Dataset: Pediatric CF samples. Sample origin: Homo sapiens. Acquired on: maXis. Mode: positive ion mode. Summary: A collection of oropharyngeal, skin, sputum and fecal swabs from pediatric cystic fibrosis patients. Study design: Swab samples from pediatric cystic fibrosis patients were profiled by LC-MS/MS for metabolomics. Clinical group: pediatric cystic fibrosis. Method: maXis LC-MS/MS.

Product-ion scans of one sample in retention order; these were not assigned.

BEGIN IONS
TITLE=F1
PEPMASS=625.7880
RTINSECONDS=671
563.376 100
621.415 89
233.172 87
175.130 61
311.259 59
117.088 51
447.289 48
291.216 45
505.334 43
389.248 39
323.258 30
575.507 29
438.280 29
448.295 27
623.499 26
342.221 26
467.307 26
339.288 26
623.462 25
215.143 25
409.261 23
622.422 22
244.165 20
167.106 20
186.120 19
351.222 19
564.390 17
349.261 17
END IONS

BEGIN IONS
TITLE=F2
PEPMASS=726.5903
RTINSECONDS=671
726.593 100
659.523 61
724.574 27
262.251 26
660.524 25
723.564 22
280.259 10
283.263 5
661.527 5
263.255 4
284.261 4
529.508 4
546.521 4
656.500 3
367.214 3
191.104 3
264.267 3
493.407 3
447.971 3
445.367 3
438.292 3
237.113 3
337.100 3
125.093 3
93.066 3
445.253 3
655.503 3
153.087 3
END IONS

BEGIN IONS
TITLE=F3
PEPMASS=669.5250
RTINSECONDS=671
669.526 100
385.199 14
365.130 10
667.546 9
667.486 9
227.195 8
387.242 7
383.218 6
325.197 5
386.237 5
323.255 5
307.258 4
229.203 4
666.565 3
666.514 3
121.062 3
343.190 3
205.154 3
323.187 2
253.150 2
295.174 2
95.079 2
327.199 2
457.408 2
359.177 2
115.040 2
191.171 2
137.059 2
END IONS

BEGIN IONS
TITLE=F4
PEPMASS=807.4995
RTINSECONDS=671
493.385 100
337.104 46
494.385 36
117.086 8
381.261 6
309.278 5
338.104 4
803.603 4
495.407 4
804.568 4
803.534 3
804.594 3
123.079 3
195.131 3
END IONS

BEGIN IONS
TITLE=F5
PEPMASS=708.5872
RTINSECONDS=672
227.197 100
365.133 91
708.580 89
366.135 23
228.201 22
641.511 8
705.499 4
310.277 4
367.139 4
642.513 4
706.533 3
229.203 3
END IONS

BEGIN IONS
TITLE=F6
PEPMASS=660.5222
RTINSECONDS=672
660.525 100
309.276 99
657.500 24
227.199 23
658.499 20
310.279 15
403.240 10
345.202 6
323.254 6
375.240 5
404.250 5
195.122 4
249.109 4
319.182 4
338.284 3
373.195 3
221.153 3
133.081 3
379.284 3
247.236 3
END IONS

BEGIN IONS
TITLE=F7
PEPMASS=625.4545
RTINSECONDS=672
175.128 100
389.247 99
447.296 90
621.416 89
233.171 85
623.467 80
117.087 74
311.258 67
575.499 58
505.326 58
623.518 50
339.291 44
438.291 44
559.431 43
115.083 39
409.267 37
101.094 32
390.249 32
244.164 31
186.122 31
291.229 31
564.379 30
448.292 30
349.256 30
425.311 29
157.117 28
173.126 28
195.095 28
END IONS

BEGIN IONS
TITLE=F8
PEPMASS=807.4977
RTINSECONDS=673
493.382 100
494.385 31
337.101 29
309.277 16
804.569 9
495.389 8
338.100 7
805.583 6
381.258 5
509.398 5
163.145 5
351.176 5
803.591 5
327.285 4
210.120 4
183.099 4
323.249 4
660.423 4
184.071 4
325.274 4
343.215 3
99.079 3
805.630 3
326.273 3
END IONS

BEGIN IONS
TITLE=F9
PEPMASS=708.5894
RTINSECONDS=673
227.198 100
365.133 74
708.581 72
366.136 19
228.199 11
641.504 7
367.144 5
705.519 4
642.527 3
309.269 3
END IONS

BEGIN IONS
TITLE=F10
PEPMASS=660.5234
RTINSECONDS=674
309.276 100
660.525 68
657.498 19
310.277 19
323.253 11
227.198 11
249.104 9
658.520 8
321.239 7
375.250 5
379.276 5
337.266 5
324.251 4
345.199 4
403.240 4
322.243 3
109.097 3
END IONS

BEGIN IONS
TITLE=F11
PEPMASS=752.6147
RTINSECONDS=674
752.610 100
227.197 94
749.564 11
683.523 10
310.276 9
173.148 8
750.537 7
371.245 6
749.646 6
459.349 6
750.603 6
684.531 6
141.087 6
417.256 5
199.127 5
124.086 5
681.495 5
220.241 5
117.084 5
161.046 5
467.272 5
177.091 5
498.333 5
116.073 5
706.583 5
217.171 5
239.150 5
149.094 5
END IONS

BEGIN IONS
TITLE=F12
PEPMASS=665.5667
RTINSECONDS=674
663.551 100
227.197 64
665.561 10
228.203 6
383.215 4
663.477 4
599.466 4
END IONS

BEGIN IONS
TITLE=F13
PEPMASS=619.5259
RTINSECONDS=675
227.198 100
619.524 26
307.187 18
617.474 16
337.268 11
228.202 11
339.283 10
95.081 7
111.077 7
333.201 7
601.508 6
161.127 6
263.233 6
317.173 5
163.144 5
177.160 5
255.213 5
303.157 5
107.065 5
319.181 4
109.100 4
149.127 4
320.184 4
121.096 4
133.102 4
229.197 4
77.036 3
115.076 3
END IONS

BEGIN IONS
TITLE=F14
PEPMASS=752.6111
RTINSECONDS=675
227.197 100
752.607 94
228.198 9
683.534 9
255.232 7
750.563 7
195.099 7
310.278 7
749.538 7
311.280 6
229.185 6
471.297 6
115.111 5
243.173 5
173.148 5
469.285 5
154.086 5
337.170 5
360.279 5
108.078 4
119.087 4
408.248 4
309.277 4
411.366 4
235.119 4
642.390 4
684.514 4
235.164 4
END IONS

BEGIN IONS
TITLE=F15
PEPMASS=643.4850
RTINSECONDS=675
643.484 100
641.517 39
641.470 27
117.086 21
293.172 19
447.294 19
640.546 13
505.334 13
206.134 13
387.245 12
186.118 10
166.124 10
640.508 10
625.468 10
149.096 9
291.213 9
369.222 9
309.282 9
445.275 9
621.415 9
307.275 8
619.405 8
115.071 8
173.111 8
333.213 8
275.154 8
301.170 8
247.153 8
END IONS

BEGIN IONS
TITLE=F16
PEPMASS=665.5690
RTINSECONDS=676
663.550 100
227.196 50
228.199 9
662.528 5
365.133 5
383.221 4
END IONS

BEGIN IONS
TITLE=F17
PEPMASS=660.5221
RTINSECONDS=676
660.522 100
309.277 30
323.253 25
657.502 12
337.270 10
379.279 9
310.278 7
658.505 7
324.255 5
227.199 5
321.239 4
359.249 2
380.284 2
340.285 2
341.295 2
338.274 2
377.265 1
265.251 1
END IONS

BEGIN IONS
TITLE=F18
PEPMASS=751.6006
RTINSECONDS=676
751.604 100
227.196 75
309.277 22
310.279 18
228.200 13
749.561 6
207.131 5
173.152 5
205.120 5
117.087 4
283.264 4
683.513 4
748.552 3
329.202 3
315.282 3
229.198 3
446.277 3
214.152 3
178.112 3
485.345 3
747.663 3
203.136 3
95.083 3
233.166 2
474.293 2
311.286 2
384.307 2
225.219 2
END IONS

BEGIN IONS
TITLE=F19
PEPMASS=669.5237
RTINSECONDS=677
669.525 100
667.506 16
387.249 14
323.254 14
383.212 11
365.128 9
325.197 8
387.217 8
228.199 7
533.413 6
385.235 6
361.229 6
388.244 6
666.569 5
307.262 5
239.235 4
279.232 4
413.256 4
366.138 4
199.142 4
347.215 4
111.078 4
384.206 4
401.230 4
412.255 4
109.100 3
347.154 3
665.570 3
END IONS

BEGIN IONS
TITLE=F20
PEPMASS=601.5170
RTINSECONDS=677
315.155 100
319.186 96
317.168 40
599.433 38
304.259 21
445.361 21
261.106 19
365.131 18
533.414 15
318.174 14
291.156 12
111.122 11
170.113 10
316.162 10
599.495 9
343.226 9
306.247 9
295.253 8
547.409 8
133.085 8
320.190 8
288.207 8
311.288 8
323.185 8
146.110 8
323.267 8
117.086 8
151.104 7
END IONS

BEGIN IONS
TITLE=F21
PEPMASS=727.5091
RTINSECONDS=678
659.521 100
725.591 58
660.524 41
323.252 10
661.528 7
723.563 6
724.566 5
573.446 4
725.515 3
724.521 3
END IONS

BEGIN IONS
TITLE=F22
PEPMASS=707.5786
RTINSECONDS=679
707.577 100
365.133 60
227.197 53
366.137 14
228.201 8
309.277 7
310.279 5
367.142 3
705.527 3
453.287 2
183.097 2
END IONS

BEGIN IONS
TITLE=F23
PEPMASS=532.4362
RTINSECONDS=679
207.099 100
208.101 13
165.088 11
249.108 9
135.074 5
159.110 4
195.098 4
END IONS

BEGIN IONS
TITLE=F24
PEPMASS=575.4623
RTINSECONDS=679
227.197 100
575.459 76
319.224 29
228.203 24
337.104 22
261.145 18
573.439 14
291.181 14
365.134 13
263.156 9
573.388 9
311.296 9
320.234 8
233.084 8
261.109 7
207.095 7
123.105 6
289.179 6
275.159 6
259.115 6
131.085 5
407.356 5
294.234 5
319.185 5
179.107 5
239.124 5
107.072 4
124.115 4
END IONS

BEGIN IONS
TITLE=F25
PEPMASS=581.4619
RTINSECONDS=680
579.486 100
304.259 80
578.483 73
287.236 69
380.249 52
337.106 49
379.251 49
523.405 49
327.190 46
179.100 45
239.135 44
111.113 43
307.242 40
315.234 40
143.088 38
175.107 38
298.155 37
89.055 35
135.115 35
97.097 33
229.188 32
153.119 32
162.098 32
214.162 32
361.236 32
165.156 31
183.098 30
169.119 29
END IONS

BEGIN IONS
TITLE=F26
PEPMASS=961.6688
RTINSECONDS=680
958.686 100
961.671 87
958.184 45
959.680 43
959.191 37
186.120 30
206.135 27
175.130 27
505.338 27
233.171 26
621.420 21
737.499 20
331.224 18
157.117 18
273.179 17
679.459 16
360.252 16
244.166 14
215.143 14
957.699 14
563.373 13
235.155 13
264.179 13
680.469 12
291.215 12
795.566 11
117.088 11
853.607 11
END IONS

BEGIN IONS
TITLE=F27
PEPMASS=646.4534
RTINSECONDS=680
337.100 100
389.251 95
643.493 89
175.128 81
233.171 76
117.088 76
447.291 72
621.411 63
505.331 60
186.119 48
563.373 43
115.071 40
157.118 39
644.460 37
291.219 33
467.306 32
503.321 27
197.114 26
622.417 26
448.288 25
351.224 25
506.336 24
244.162 23
380.244 22
227.198 21
137.101 20
496.323 18
371.247 18
END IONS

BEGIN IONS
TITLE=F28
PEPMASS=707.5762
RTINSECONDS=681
707.578 100
365.134 49
227.198 31
366.137 15
309.278 4
228.203 3
310.283 3
311.284 3
705.523 3
704.518 2
361.243 2
367.142 2
295.151 2
641.504 2
END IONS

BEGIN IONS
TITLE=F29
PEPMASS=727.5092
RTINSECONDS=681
659.521 100
725.587 65
660.523 41
725.528 15
727.503 11
321.244 8
661.522 7
309.273 7
445.239 6
445.266 5
724.587 5
443.277 5
723.566 5
355.281 5
657.502 5
573.458 4
223.126 4
240.149 4
262.250 4
411.363 4
117.087 4
417.231 4
559.432 4
344.193 4
253.143 4
657.536 3
261.141 3
418.230 3
END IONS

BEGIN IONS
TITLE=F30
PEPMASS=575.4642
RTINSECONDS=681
227.196 100
575.463 40
573.447 25
291.191 21
319.218 20
261.108 16
261.141 13
228.200 12
289.177 8
337.101 8
338.100 8
262.144 7
365.125 7
366.136 7
275.156 6
145.103 6
105.064 6
288.124 5
135.074 5
319.285 5
262.096 5
177.107 5
151.110 5
123.078 4
194.957 4
169.102 4
133.058 4
506.436 4
END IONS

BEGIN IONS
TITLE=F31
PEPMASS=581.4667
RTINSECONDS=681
581.475 100
579.487 6
298.142 5
299.173 4
149.092 4
133.101 4
103.045 4
189.163 4
411.357 4
327.183 4
159.111 3
305.259 3
327.216 3
95.080 3
228.203 3
123.106 3
385.301 3
266.266 3
216.182 3
113.087 3
379.209 3
109.064 3
119.076 3
109.053 3
239.141 3
297.146 3
178.092 3
282.266 3
END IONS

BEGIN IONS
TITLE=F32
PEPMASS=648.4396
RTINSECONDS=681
337.103 100
648.446 26
338.107 14
645.476 9
563.376 8
447.291 8
389.247 6
646.481 6
438.286 5
233.170 5
505.338 5
115.070 5
117.088 4
380.245 4
331.204 4
157.099 3
448.293 3
525.857 3
END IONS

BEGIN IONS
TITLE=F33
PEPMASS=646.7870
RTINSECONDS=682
337.103 100
175.129 76
505.332 62
447.293 57
621.420 48
389.248 47
117.087 46
563.375 39
233.172 36
448.295 24
186.117 22
313.198 20
157.118 20
409.269 20
331.211 20
291.214 20
644.482 19
561.362 18
496.337 18
115.071 17
467.312 16
215.159 14
643.489 14
506.325 13
108.081 13
248.162 12
371.239 12
332.211 11
END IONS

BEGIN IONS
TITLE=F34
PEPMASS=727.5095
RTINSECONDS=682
659.520 100
660.525 42
725.587 31
661.527 10
724.576 9
725.492 9
657.508 9
723.576 6
727.511 5
417.224 5
661.470 4
660.455 3
378.271 3
397.396 3
658.507 3
281.189 3
END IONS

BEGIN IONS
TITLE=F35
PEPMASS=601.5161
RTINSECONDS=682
319.188 100
365.133 29
343.218 26
599.440 23
317.169 11
261.102 11
85.096 10
323.196 8
344.224 8
344.199 8
249.162 7
311.293 7
533.435 7
340.284 7
232.210 7
248.235 7
518.409 7
347.210 6
125.093 6
133.083 6
320.220 6
315.155 6
145.098 6
175.145 6
333.272 5
306.273 5
599.524 5
201.162 5
END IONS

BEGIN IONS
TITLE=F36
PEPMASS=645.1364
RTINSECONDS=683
175.130 100
505.333 93
117.087 90
233.170 81
447.292 64
621.414 63
389.249 57
643.496 48
273.187 40
643.456 38
563.382 36
380.251 33
157.118 32
291.211 31
467.311 31
331.207 29
387.235 28
409.768 28
564.378 27
215.143 26
503.316 24
137.105 23
438.293 23
409.256 22
506.341 21
619.400 20
339.319 19
408.262 18
END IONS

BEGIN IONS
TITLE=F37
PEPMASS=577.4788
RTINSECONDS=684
227.198 100
577.477 69
575.467 36
183.100 20
228.198 16
195.099 12
261.104 11
337.095 8
291.188 8
321.240 7
133.099 6
319.228 6
165.087 5
365.132 4
127.072 4
181.092 4
102.059 4
167.064 4
263.168 4
143.057 4
95.080 4
148.072 3
217.189 3
363.286 3
219.205 3
101.063 3
337.155 3
END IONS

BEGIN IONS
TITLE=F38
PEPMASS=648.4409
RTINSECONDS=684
337.103 100
648.444 16
338.102 11
505.333 10
389.252 10
447.291 9
563.377 8
409.266 6
621.421 5
438.285 5
186.121 5
645.490 4
117.091 4
646.515 3
313.193 3
622.412 3
233.170 3
467.312 3
END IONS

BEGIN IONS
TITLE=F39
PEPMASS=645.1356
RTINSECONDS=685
447.296 100
505.337 84
175.130 83
563.382 82
117.086 79
233.172 76
643.487 69
389.249 67
621.419 64
438.287 58
291.214 53
157.117 42
186.120 41
244.164 32
115.071 30
622.430 27
273.187 26
496.327 25
331.213 24
367.264 23
351.227 22
380.246 22
409.267 21
387.236 20
564.379 19
409.766 18
176.134 18
99.078 17
END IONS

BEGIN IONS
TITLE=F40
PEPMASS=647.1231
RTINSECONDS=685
337.103 100
447.292 42
233.171 40
389.249 35
505.336 31
621.419 28
563.372 27
175.129 26
117.086 25
186.119 19
645.503 18
438.284 17
313.199 17
291.217 17
622.427 16
215.146 13
645.458 13
157.118 12
409.263 12
467.810 11
244.161 11
619.405 11
197.109 10
564.376 10
273.185 9
331.206 9
644.495 9
380.247 9
END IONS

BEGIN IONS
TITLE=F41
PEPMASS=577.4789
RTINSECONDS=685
227.197 100
575.458 74
577.477 69
319.222 54
183.097 25
321.236 16
228.201 11
195.103 10
133.096 9
195.131 7
337.101 6
101.066 5
135.112 5
131.096 5
124.081 5
221.143 4
291.192 4
443.344 4
105.065 4
365.133 4
143.085 4
95.081 4
338.106 4
359.915 4
461.357 4
201.139 4
292.157 4
121.059 3
END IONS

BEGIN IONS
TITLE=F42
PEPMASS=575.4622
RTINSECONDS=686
227.197 100
575.462 69
319.224 33
228.201 29
320.225 16
337.104 13
573.443 11
291.196 11
321.232 9
183.097 9
573.409 8
147.111 7
133.095 6
165.086 5
150.097 4
229.204 4
135.114 4
123.108 4
193.117 4
505.337 4
359.256 3
109.102 3
338.110 3
311.296 3
207.167 3
291.099 3
281.236 3
125.129 3
END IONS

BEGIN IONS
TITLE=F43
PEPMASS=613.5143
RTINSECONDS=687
309.275 100
613.508 56
329.208 37
327.194 29
310.280 19
339.290 13
330.205 12
333.280 10
337.275 9
328.229 9
319.195 9
119.082 9
611.465 9
135.113 8
611.514 8
227.196 8
300.165 7
263.237 7
313.279 7
311.247 6
95.045 6
245.227 6
301.136 6
610.510 6
393.207 6
283.253 6
321.274 6
85.096 6
END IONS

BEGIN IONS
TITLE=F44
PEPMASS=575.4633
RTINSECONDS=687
227.197 100
575.466 38
319.220 28
337.108 17
228.203 13
291.192 12
338.112 11
573.447 10
289.177 7
339.110 6
365.132 6
119.080 6
283.264 5
207.179 4
85.096 4
261.101 4
251.203 4
573.401 4
321.233 4
111.112 3
261.149 3
213.122 3
537.489 3
207.131 3
320.242 3
181.083 3
194.162 3
421.207 3
END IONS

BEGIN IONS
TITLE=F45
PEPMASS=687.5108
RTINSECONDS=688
401.228 100
685.498 60
687.505 23
402.232 19
403.247 12
317.172 6
683.572 5
474.290 5
684.527 4
119.081 4
402.195 4
684.596 4
293.183 3
263.236 3
323.263 3
438.796 3
END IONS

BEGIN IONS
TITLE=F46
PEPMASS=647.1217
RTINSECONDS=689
337.103 100
447.290 51
621.417 39
389.248 37
505.332 34
563.376 33
175.130 31
117.087 28
233.173 26
645.505 25
215.143 22
186.120 20
506.342 19
157.118 17
409.263 17
115.071 14
331.208 14
244.162 14
448.294 14
99.075 13
643.486 13
291.214 12
438.287 11
564.389 11
467.306 11
371.238 11
622.420 10
496.329 10
END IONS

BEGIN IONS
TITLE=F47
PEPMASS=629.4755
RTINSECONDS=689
317.170 100
283.262 95
629.474 32
318.175 23
626.502 17
627.488 15
345.202 12
313.273 7
284.262 7
337.276 5
109.098 4
323.256 4
625.501 4
575.504 4
343.187 4
343.225 3
END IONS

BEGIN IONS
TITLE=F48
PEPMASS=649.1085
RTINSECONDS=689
337.102 100
338.105 14
447.291 7
389.250 5
505.325 5
621.420 4
380.243 4
649.107 4
467.310 4
563.376 3
175.130 3
438.286 3
END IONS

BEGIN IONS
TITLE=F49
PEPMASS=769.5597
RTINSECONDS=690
769.559 100
767.602 32
766.606 26
767.540 26
487.293 23
486.287 16
485.296 14
669.530 11
515.357 11
513.306 10
255.235 10
614.478 9
371.223 9
559.428 9
163.145 9
261.108 9
613.477 9
329.207 8
511.303 8
571.430 8
117.089 8
319.192 8
309.280 8
165.075 8
286.186 8
137.130 8
471.395 8
484.305 8
END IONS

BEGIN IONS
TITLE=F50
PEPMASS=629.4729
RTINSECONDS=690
283.261 100
317.170 82
629.477 21
318.172 10
626.501 10
284.264 8
627.496 8
345.204 7
313.274 7
345.234 5
323.257 5
375.249 3
319.178 3
END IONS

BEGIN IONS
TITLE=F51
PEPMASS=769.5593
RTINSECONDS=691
767.591 100
485.287 94
765.588 50
766.579 43
627.488 41
633.504 37
767.662 36
487.313 32
87.039 30
629.496 30
443.293 28
211.132 26
484.274 23
294.175 22
255.222 21
175.105 20
444.260 20
587.470 20
528.408 20
118.088 19
545.457 19
721.461 19
637.480 18
745.150 18
133.080 18
152.114 18
275.198 18
228.201 18
END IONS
